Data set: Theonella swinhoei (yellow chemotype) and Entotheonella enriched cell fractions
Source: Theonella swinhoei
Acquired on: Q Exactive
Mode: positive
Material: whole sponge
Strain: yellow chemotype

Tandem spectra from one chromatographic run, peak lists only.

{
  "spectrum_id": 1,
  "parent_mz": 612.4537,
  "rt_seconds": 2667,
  "mz": [342.990, 317.010, 307.099, 341.992, 437.104, 149.023, 324.979, 351.088, 319.011, 289.088, 344.990, 316.014, 238.964, 306.102, 263.057, 350.091, 419.224, 324.112, 291.088, 227.200, 323.982, 326.980, 249.042, 343.993, 436.107, 457.115, 299.000, 299.061],
  "abundance": [1000, 675, 648, 533, 512, 508, 504, 485, 442, 390, 380, 324, 284, 249, 217, 199, 169, 169, 168, 166, 161, 151, 148, 148, 147, 146, 143, 139]
}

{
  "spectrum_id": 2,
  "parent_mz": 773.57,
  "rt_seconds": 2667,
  "mz": [413.266, 175.133, 414.269, 301.141, 233.175, 343.193, 322.158, 307.263, 329.177, 299.062, 324.175, 355.069, 383.204, 184.073, 312.326, 359.028, 291.216, 415.273, 385.244, 342.196, 325.181, 361.203, 285.009, 302.144, 176.136, 737.500, 679.456, 621.418],
  "abundance": [1000, 626, 326, 283, 282, 232, 130, 121, 109, 106, 96, 89, 89, 77, 77, 77, 75, 74, 72, 72, 71, 67, 65, 63, 60, 47, 47, 47]
}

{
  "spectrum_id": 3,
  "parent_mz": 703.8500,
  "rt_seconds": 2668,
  "mz": [312.326, 149.023, 313.329, 167.034, 150.027],
  "abundance": [1000, 317, 259, 35, 32]
}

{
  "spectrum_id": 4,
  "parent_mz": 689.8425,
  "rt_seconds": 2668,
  "mz": [227.200, 149.023, 175.133, 228.204, 233.174, 157.122],
  "abundance": [1000, 229, 139, 105, 57, 52]
}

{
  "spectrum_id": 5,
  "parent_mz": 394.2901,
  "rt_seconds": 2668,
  "mz": [149.023, 150.027, 71.086, 57.071, 151.028, 72.090],
  "abundance": [1000, 559, 150, 116, 76, 41]
}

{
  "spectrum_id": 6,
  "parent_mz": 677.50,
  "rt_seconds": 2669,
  "mz": [233.175, 393.298, 338.341, 291.213, 227.201, 234.178, 307.263, 309.227, 251.184, 311.295, 259.242, 367.269, 321.314, 288.289, 362.139, 303.304, 312.326, 425.310, 349.259, 215.163, 264.064, 348.101, 505.335, 447.292, 304.308, 621.417, 304.099, 563.374],
  "abundance": [1000, 240, 238, 187, 183, 170, 165, 134, 125, 124, 114, 111, 111, 100, 96, 93, 89, 86, 85, 72, 56, 51, 48, 48, 48, 46, 45, 44]
}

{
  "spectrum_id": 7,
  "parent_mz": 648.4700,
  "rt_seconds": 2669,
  "mz": [312.326, 227.200, 313.329, 233.175, 291.217],
  "abundance": [1000, 192, 156, 152, 32]
}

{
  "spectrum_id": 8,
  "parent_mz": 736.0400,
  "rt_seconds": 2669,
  "mz": [227.200, 228.204, 255.231, 199.169],
  "abundance": [1000, 174, 103, 95]
}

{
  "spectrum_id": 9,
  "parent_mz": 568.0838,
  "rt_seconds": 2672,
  "mz": [227.200, 175.133, 425.827, 149.023, 157.122, 312.326, 211.977, 407.817, 233.175, 481.815, 426.828, 443.839, 463.371, 266.958, 306.090, 323.093, 133.086, 427.828, 482.817, 522.450, 324.101, 228.204, 193.965, 265.962, 422.804, 439.395, 295.999, 408.817],
  "abundance": [1000, 628, 479, 463, 287, 253, 252, 218, 212, 202, 194, 190, 167, 141, 135, 134, 108, 108, 107, 106, 106, 104, 99, 89, 89, 82, 72, 70]
}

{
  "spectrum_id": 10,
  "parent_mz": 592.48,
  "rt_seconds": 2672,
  "mz": [227.201, 199.169, 285.010, 175.133, 355.070, 228.204, 312.326, 299.062, 255.232, 200.173, 239.095, 157.122, 149.023, 171.138, 286.010, 233.175, 268.978, 531.254, 356.070, 418.996, 167.056, 140.082, 344.975, 211.976, 133.086],
  "abundance": [1000, 862, 356, 186, 168, 165, 163, 147, 129, 120, 111, 99, 96, 91, 72, 70, 46, 46, 45, 42, 40, 39, 33, 31, 30]
}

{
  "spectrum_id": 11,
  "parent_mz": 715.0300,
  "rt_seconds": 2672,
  "mz": [149.023, 713.517, 175.133, 227.200, 157.122, 233.175, 343.193, 167.034, 312.326, 150.027, 342.196, 307.263, 291.216, 177.055, 326.341, 176.136, 159.138, 228.204, 413.268, 361.203, 344.198, 251.184],
  "abundance": [1000, 674, 436, 378, 170, 165, 127, 115, 95, 77, 62, 60, 41, 38, 38, 37, 36, 36, 35, 33, 31, 31]
}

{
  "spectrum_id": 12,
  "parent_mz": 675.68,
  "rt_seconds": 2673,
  "mz": [175.133, 338.341, 303.304, 321.315, 233.175, 157.122, 149.133, 149.023, 339.345, 163.148, 304.308, 227.201, 322.318, 177.164, 393.299, 191.179, 176.136, 159.138, 156.138, 291.217, 228.204, 142.123, 153.127, 247.242, 233.226, 234.178, 219.211, 268.264],
  "abundance": [1000, 986, 599, 540, 401, 371, 268, 256, 247, 182, 169, 158, 150, 125, 117, 89, 89, 88, 88, 84, 82, 76, 73, 70, 70, 67, 65, 64]
}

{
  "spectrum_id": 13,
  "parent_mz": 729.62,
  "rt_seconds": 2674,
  "mz": [312.326, 167.034, 393.297, 175.133, 313.329, 338.341, 233.174, 394.300, 168.037, 157.122, 151.028],
  "abundance": [1000, 641, 530, 224, 153, 106, 104, 95, 80, 75, 71]
}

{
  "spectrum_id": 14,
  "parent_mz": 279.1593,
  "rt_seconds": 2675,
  "mz": [149.023, 179.000, 118.943, 160.989, 136.953, 57.071, 150.027, 71.086],
  "abundance": [1000, 427, 246, 210, 140, 116, 94, 38]
}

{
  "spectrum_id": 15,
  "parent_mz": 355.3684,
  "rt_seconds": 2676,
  "mz": [83.086, 97.102, 69.071, 95.086, 57.071, 81.070, 71.086, 111.117, 135.117, 109.101, 121.101, 149.132, 85.102, 114.092, 100.076, 107.086, 67.055, 111.081, 97.065, 55.055, 123.117, 125.096, 93.070, 163.148, 128.107, 139.112, 303.304, 125.133],
  "abundance": [1000, 963, 850, 675, 585, 574, 530, 456, 444, 419, 419, 307, 294, 292, 273, 259, 251, 237, 222, 220, 215, 209, 204, 180, 144, 136, 133, 129]
}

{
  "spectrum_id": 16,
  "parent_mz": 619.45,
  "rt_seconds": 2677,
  "mz": [175.133, 233.175, 255.231, 338.341, 227.200, 171.138, 199.170, 321.316, 303.304, 309.227, 312.325, 176.136, 367.269, 251.185, 291.217, 282.278, 256.234, 247.241, 284.294, 425.309, 173.117, 362.139, 264.063, 234.178, 339.895],
  "abundance": [1000, 488, 277, 263, 190, 188, 141, 136, 133, 128, 111, 108, 107, 86, 85, 75, 73, 70, 43, 37, 36, 34, 33, 32, 30]
}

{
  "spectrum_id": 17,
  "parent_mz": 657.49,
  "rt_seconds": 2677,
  "mz": [175.133, 227.200, 157.122, 233.174, 149.023, 228.204, 176.136, 173.117, 360.322, 291.216, 307.262, 159.138, 251.185, 234.178, 158.126, 173.132, 367.266, 362.139, 338.341],
  "abundance": [1000, 883, 391, 366, 282, 165, 108, 72, 68, 67, 66, 62, 62, 54, 51, 44, 44, 44, 42]
}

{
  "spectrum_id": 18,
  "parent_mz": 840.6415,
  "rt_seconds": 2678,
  "mz": [227.200, 59.050, 228.204, 149.023, 87.045, 117.091, 199.169, 255.232],
  "abundance": [1000, 198, 148, 49, 38, 35, 32, 32]
}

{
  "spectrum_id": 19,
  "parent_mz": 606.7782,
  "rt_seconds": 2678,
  "mz": [175.133, 227.200, 157.122, 312.326, 149.023, 233.174, 266.958, 133.086, 323.093, 338.341, 303.303, 211.976, 239.095, 228.203, 225.043, 176.136, 159.138, 321.315, 249.991, 306.090, 362.139, 135.117, 250.252, 309.278, 165.971, 193.966, 291.216, 235.976],
  "abundance": [1000, 911, 465, 463, 335, 297, 240, 237, 199, 175, 147, 141, 137, 137, 123, 65, 61, 58, 56, 56, 55, 54, 54, 53, 49, 49, 48, 45]
}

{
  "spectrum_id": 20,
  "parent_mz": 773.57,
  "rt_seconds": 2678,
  "mz": [413.266, 175.133, 414.270, 233.175, 301.140, 307.263, 184.073, 343.193, 329.177, 299.061, 410.274, 355.070, 409.275, 415.273, 383.203, 359.027, 176.136, 285.010, 689.333, 322.156, 227.201, 347.188, 167.034, 302.143, 291.216, 385.245, 225.042, 324.176],
  "abundance": [1000, 673, 415, 301, 268, 157, 150, 144, 139, 129, 104, 102, 101, 94, 85, 84, 77, 76, 72, 71, 70, 69, 68, 67, 53, 51, 50, 47]
}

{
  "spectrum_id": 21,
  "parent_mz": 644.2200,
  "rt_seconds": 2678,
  "mz": [175.133, 157.122, 233.175, 149.023, 312.326, 255.232, 362.141, 173.072, 133.086, 159.138, 309.201, 304.097, 227.200, 253.139, 264.066, 338.339, 176.136, 334.309, 360.323, 203.093, 307.262, 291.216, 157.087, 642.466, 420.184, 413.267, 478.228, 379.173],
  "abundance": [1000, 461, 307, 304, 259, 135, 126, 111, 105, 101, 62, 60, 58, 55, 53, 49, 46, 46, 45, 43, 42, 40, 39, 37, 36, 34, 32, 32]
}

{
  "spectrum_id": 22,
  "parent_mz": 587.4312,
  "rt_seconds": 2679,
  "mz": [175.133, 157.122, 227.201, 233.175, 149.023, 413.266, 362.139, 228.204, 264.065, 133.086, 304.097, 174.072, 319.011, 420.183, 176.136, 410.273, 312.326, 285.949, 173.072, 303.959, 159.138, 291.216, 305.102, 199.169, 195.084, 505.333, 342.991, 287.945],
  "abundance": [1000, 466, 338, 277, 277, 263, 188, 178, 166, 115, 101, 98, 89, 89, 89, 89, 88, 88, 87, 81, 81, 78, 76, 75, 71, 67, 63, 60]
}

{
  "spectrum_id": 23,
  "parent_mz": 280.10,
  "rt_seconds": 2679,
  "mz": [149.023, 179.000, 160.989, 118.943, 136.953, 150.027, 180.003, 71.086, 90.948, 197.011, 177.005, 83.086],
  "abundance": [1000, 921, 436, 213, 125, 95, 62, 40, 37, 35, 33, 30]
}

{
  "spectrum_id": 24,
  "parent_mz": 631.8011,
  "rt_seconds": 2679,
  "mz": [175.133, 149.023, 157.122, 233.174, 227.200, 228.204, 312.326, 133.086, 413.266, 159.138, 176.137, 167.034, 291.214, 150.027, 362.138, 177.055, 264.066, 355.069, 234.178, 338.341, 251.185, 304.097, 621.417, 285.009, 410.271, 158.126, 309.226, 173.117],
  "abundance": [1000, 747, 433, 393, 267, 146, 133, 106, 105, 94, 80, 74, 72, 72, 72, 67, 65, 61, 61, 60, 57, 48, 47, 46, 44, 44, 43, 43]
}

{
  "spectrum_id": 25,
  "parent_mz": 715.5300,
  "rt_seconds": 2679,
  "mz": [713.517, 149.023, 175.133, 227.200, 715.525, 233.175, 157.122, 338.341, 312.326, 376.318, 167.034, 228.204, 307.263, 176.136, 621.416],
  "abundance": [1000, 429, 349, 310, 201, 143, 134, 53, 50, 50, 49, 46, 36, 33, 32]
}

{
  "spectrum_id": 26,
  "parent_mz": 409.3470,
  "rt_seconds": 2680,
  "mz": [149.023, 71.086, 57.071, 150.027, 167.034, 169.101],
  "abundance": [1000, 145, 115, 111, 46, 41]
}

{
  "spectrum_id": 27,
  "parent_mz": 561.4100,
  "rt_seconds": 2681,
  "mz": [149.023, 117.091, 413.266, 175.133, 157.122, 177.055, 150.027, 233.175, 301.141, 409.275, 173.078, 167.034, 133.086, 410.271, 264.065, 362.139, 312.327, 233.981, 423.833, 118.095, 174.072, 176.136, 227.200, 171.099, 304.097, 309.227, 479.822, 420.180],
  "abundance": [1000, 916, 672, 601, 336, 270, 236, 213, 202, 106, 88, 86, 84, 82, 81, 80, 75, 67, 65, 65, 62, 59, 59, 49, 48, 48, 46, 43]
}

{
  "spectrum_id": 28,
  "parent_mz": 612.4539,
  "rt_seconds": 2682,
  "mz": [299.061, 227.200, 175.133, 355.070, 285.009, 300.062, 157.122, 356.070, 233.175, 223.063, 149.023, 225.043, 239.095, 357.068, 301.059, 286.009, 439.393, 408.255, 174.124, 287.006, 228.204, 312.326, 133.086, 281.049, 176.137, 342.990, 418.994, 167.056],
  "abundance": [1000, 805, 673, 655, 446, 297, 288, 276, 271, 232, 212, 212, 182, 171, 162, 134, 128, 119, 115, 103, 103, 89, 86, 78, 71, 70, 66, 66]
}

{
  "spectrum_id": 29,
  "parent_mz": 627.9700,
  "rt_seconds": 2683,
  "mz": [227.200, 149.023, 175.133, 157.122, 355.069, 233.175, 228.204, 285.009, 299.061, 167.034, 359.027, 223.063, 313.328, 150.027, 362.136, 225.043, 312.324],
  "abundance": [1000, 484, 455, 197, 144, 139, 134, 113, 84, 68, 66, 63, 57, 55, 48, 47, 43]
}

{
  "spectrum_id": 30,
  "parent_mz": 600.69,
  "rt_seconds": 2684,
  "mz": [175.133, 233.175, 227.201, 408.254, 312.325, 255.232, 362.138, 264.065, 176.136, 409.259, 291.216, 367.267, 271.943, 173.117, 289.954, 410.272, 251.184, 307.262, 234.178, 167.034, 309.228, 469.723, 193.143, 413.265, 285.950, 299.061, 598.441, 349.258],
  "abundance": [1000, 490, 215, 159, 125, 120, 113, 102, 98, 86, 79, 73, 72, 67, 65, 64, 64, 64, 64, 63, 63, 61, 39, 37, 35, 34, 34, 34]
}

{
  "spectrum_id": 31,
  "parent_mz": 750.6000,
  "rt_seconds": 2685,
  "mz": [227.200, 413.266, 414.269, 301.141, 255.232, 199.169],
  "abundance": [1000, 479, 136, 118, 72, 63]
}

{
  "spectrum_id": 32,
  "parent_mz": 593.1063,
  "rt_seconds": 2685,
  "mz": [285.009, 227.200, 199.169, 175.133, 299.061, 355.070, 255.231, 157.122, 149.023, 233.174, 239.095, 171.138, 312.326, 286.010, 249.992, 211.976, 356.070, 140.082, 228.204, 294.989, 418.996, 167.055, 133.086, 268.978, 531.254, 300.062, 200.172, 287.007],
  "abundance": [1000, 903, 793, 756, 576, 550, 415, 391, 352, 322, 315, 312, 297, 266, 164, 162, 151, 149, 145, 139, 139, 130, 129, 121, 120, 119, 114, 105]
}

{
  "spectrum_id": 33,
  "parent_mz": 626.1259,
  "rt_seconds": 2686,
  "mz": [227.200, 149.023, 175.133, 312.326, 313.329, 157.122, 233.174, 355.069, 383.886, 285.010, 439.392, 167.034, 157.086, 133.086, 408.255, 176.136, 264.065, 299.061, 531.255, 255.232, 186.123, 362.138, 150.027, 252.872, 254.889, 283.263, 159.138, 359.026],
  "abundance": [1000, 621, 592, 487, 306, 286, 241, 137, 129, 96, 94, 90, 82, 81, 75, 68, 65, 62, 60, 59, 58, 58, 56, 55, 53, 50, 49, 48]
}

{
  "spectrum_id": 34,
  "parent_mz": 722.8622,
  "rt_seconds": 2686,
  "mz": [413.266, 175.133, 227.200, 157.122, 301.141, 233.175, 414.269, 410.272, 311.294, 312.326, 199.169, 241.179, 171.138, 409.272, 255.232, 159.138, 338.342, 176.136, 228.204, 307.263, 313.330, 390.166, 150.027, 167.034, 389.162, 225.185, 362.139, 291.212],
  "abundance": [1000, 636, 518, 248, 239, 231, 169, 151, 104, 99, 89, 74, 71, 69, 65, 64, 62, 61, 57, 55, 50, 48, 46, 45, 43, 43, 42, 40]
}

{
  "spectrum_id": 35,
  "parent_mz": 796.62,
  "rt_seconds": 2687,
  "mz": [227.200, 167.034, 228.204, 283.263, 255.232, 171.138, 199.169],
  "abundance": [1000, 323, 147, 66, 52, 49, 43]
}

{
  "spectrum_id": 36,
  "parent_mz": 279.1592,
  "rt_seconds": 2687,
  "mz": [179.000, 149.023, 118.943, 160.989, 136.953, 57.071, 150.027, 90.948, 180.002, 177.005, 72.938, 71.086, 148.991, 116.964, 164.984, 197.011],
  "abundance": [1000, 997, 583, 502, 366, 147, 94, 80, 64, 48, 48, 37, 35, 32, 31, 30]
}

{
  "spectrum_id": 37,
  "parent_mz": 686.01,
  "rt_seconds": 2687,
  "mz": [149.023, 175.133, 359.028, 157.122, 233.174, 312.325, 360.028, 313.329, 285.011, 299.061, 355.069, 167.034, 361.028, 225.043, 227.201, 150.027, 338.341, 520.300, 255.232, 176.136, 413.264, 291.217, 239.094, 167.056, 309.227, 307.263, 149.044, 159.138],
  "abundance": [1000, 744, 415, 301, 298, 253, 163, 157, 154, 152, 126, 118, 106, 103, 99, 98, 85, 78, 72, 71, 70, 68, 66, 61, 61, 55, 54, 51]
}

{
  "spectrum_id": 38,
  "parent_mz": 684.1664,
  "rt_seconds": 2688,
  "mz": [312.326, 149.023, 175.133, 313.329, 233.175, 157.122, 359.028, 520.299, 285.009, 355.070, 413.267, 299.061, 225.043, 227.200, 314.331, 167.034],
  "abundance": [1000, 286, 283, 278, 117, 108, 105, 54, 48, 43, 43, 33, 32, 32, 31, 30]
}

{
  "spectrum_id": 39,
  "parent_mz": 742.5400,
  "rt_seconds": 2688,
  "mz": [175.133, 299.061, 319.299, 359.028, 301.289, 167.034, 233.174, 157.122, 227.200, 175.148, 312.326, 300.062, 167.056, 413.266, 285.009, 344.976, 354.336, 161.132, 355.320, 355.069, 193.159, 336.327, 239.095, 177.164, 212.201, 225.043, 337.309, 189.164],
  "abundance": [1000, 966, 955, 611, 547, 505, 494, 429, 380, 328, 326, 269, 267, 255, 254, 247, 237, 220, 214, 202, 198, 190, 187, 185, 180, 176, 163, 162]
}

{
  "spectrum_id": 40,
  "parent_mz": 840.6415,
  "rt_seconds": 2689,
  "mz": [227.200, 228.204, 59.050, 149.023],
  "abundance": [1000, 154, 118, 57]
}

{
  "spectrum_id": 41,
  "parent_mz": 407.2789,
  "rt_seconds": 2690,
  "mz": [149.023, 71.086, 57.071, 150.027, 167.034],
  "abundance": [1000, 140, 113, 78, 46]
}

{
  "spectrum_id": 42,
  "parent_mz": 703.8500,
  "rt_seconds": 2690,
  "mz": [312.326, 149.023, 313.329, 175.133, 314.332, 167.034, 150.027],
  "abundance": [1000, 321, 262, 35, 32, 31, 30]
}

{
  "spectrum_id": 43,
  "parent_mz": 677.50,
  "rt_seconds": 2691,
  "mz": [338.341, 321.315, 303.304, 149.132, 339.344, 163.148, 322.318, 304.308, 177.163, 191.179, 205.195, 153.127, 175.133, 142.123, 170.154, 156.138, 247.242, 233.226, 219.211, 149.024, 233.174, 167.143, 157.123, 150.136, 340.347, 237.220, 226.215, 212.200],
  "abundance": [1000, 707, 681, 333, 302, 232, 224, 203, 160, 127, 119, 117, 109, 106, 102, 100, 91, 86, 81, 80, 51, 49, 47, 41, 41, 40, 40, 39]
}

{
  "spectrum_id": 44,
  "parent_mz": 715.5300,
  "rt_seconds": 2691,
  "mz": [713.516, 149.023, 175.133, 227.200, 233.174, 157.122, 376.319, 715.525, 312.325, 167.034, 377.322, 150.027, 338.342, 176.136, 326.341, 228.203, 159.138, 291.215, 307.263],
  "abundance": [1000, 978, 512, 477, 239, 228, 218, 194, 142, 109, 106, 88, 82, 69, 62, 51, 50, 44, 41]
}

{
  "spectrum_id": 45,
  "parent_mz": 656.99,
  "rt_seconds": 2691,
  "mz": [175.133, 227.200, 149.023, 157.122, 233.175, 176.136, 159.138, 312.327, 228.204, 251.186, 362.138, 291.216, 234.178, 367.268, 173.117, 309.227, 563.376, 264.064, 299.061, 410.272, 211.976, 321.313, 338.343, 303.305, 215.164, 167.034],
  "abundance": [1000, 632, 449, 438, 426, 133, 101, 99, 95, 86, 82, 81, 66, 65, 62, 60, 59, 59, 53, 52, 52, 49, 48, 33, 32, 31]
}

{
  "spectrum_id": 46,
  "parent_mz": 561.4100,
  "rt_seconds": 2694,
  "mz": [149.023, 413.266, 117.091, 227.200, 175.133, 150.027, 157.122, 410.272, 301.140, 177.055, 409.275, 233.174, 173.078, 171.099, 167.034, 228.203, 133.086, 233.981, 411.275, 312.325, 172.096, 264.065, 423.833, 118.095, 189.016, 362.138, 176.136, 174.072],
  "abundance": [1000, 741, 654, 459, 437, 249, 221, 211, 208, 205, 162, 153, 118, 113, 88, 84, 71, 69, 69, 56, 54, 53, 49, 43, 41, 40, 40, 33]
}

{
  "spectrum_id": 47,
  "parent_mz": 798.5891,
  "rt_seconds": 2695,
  "mz": [149.023, 71.086, 167.034, 57.071, 150.027, 227.201, 59.050],
  "abundance": [1000, 137, 106, 90, 80, 62, 33]
}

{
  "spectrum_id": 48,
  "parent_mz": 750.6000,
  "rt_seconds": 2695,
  "mz": [227.200, 413.266, 414.269, 301.141, 255.232, 199.169],
  "abundance": [1000, 526, 150, 138, 66, 55]
}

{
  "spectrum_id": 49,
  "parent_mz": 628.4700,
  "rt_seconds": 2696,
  "mz": [227.200, 149.023, 175.133, 157.122, 355.070, 233.175, 228.204, 285.009, 531.257, 167.034, 299.061, 223.063, 150.027, 133.086, 359.028, 362.136, 413.266, 159.138, 176.136, 312.325, 177.055, 356.069, 532.261, 264.065, 357.067, 439.393, 225.043, 291.215],
  "abundance": [1000, 936, 549, 225, 200, 185, 168, 141, 100, 99, 97, 84, 69, 66, 58, 54, 54, 53, 53, 51, 49, 49, 44, 43, 43, 41, 41, 40]
}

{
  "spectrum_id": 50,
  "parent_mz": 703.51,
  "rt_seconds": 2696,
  "mz": [312.326, 149.023, 313.329, 175.133, 150.027, 314.332],
  "abundance": [1000, 301, 257, 31, 31, 31]
}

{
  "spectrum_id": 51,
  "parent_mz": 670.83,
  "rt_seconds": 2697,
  "mz": [227.200, 175.133, 149.023, 520.301, 233.175, 148.025, 157.122, 521.304, 312.326, 355.070, 359.028, 334.308, 285.009, 299.061, 360.028, 361.026, 522.304, 360.323, 225.043, 338.341, 313.329, 356.070, 413.266, 410.272, 291.216, 167.055, 176.136, 159.138],
  "abundance": [1000, 906, 582, 453, 398, 376, 347, 325, 303, 255, 247, 236, 216, 176, 163, 162, 136, 104, 102, 98, 94, 93, 90, 89, 79, 78, 76, 76]
}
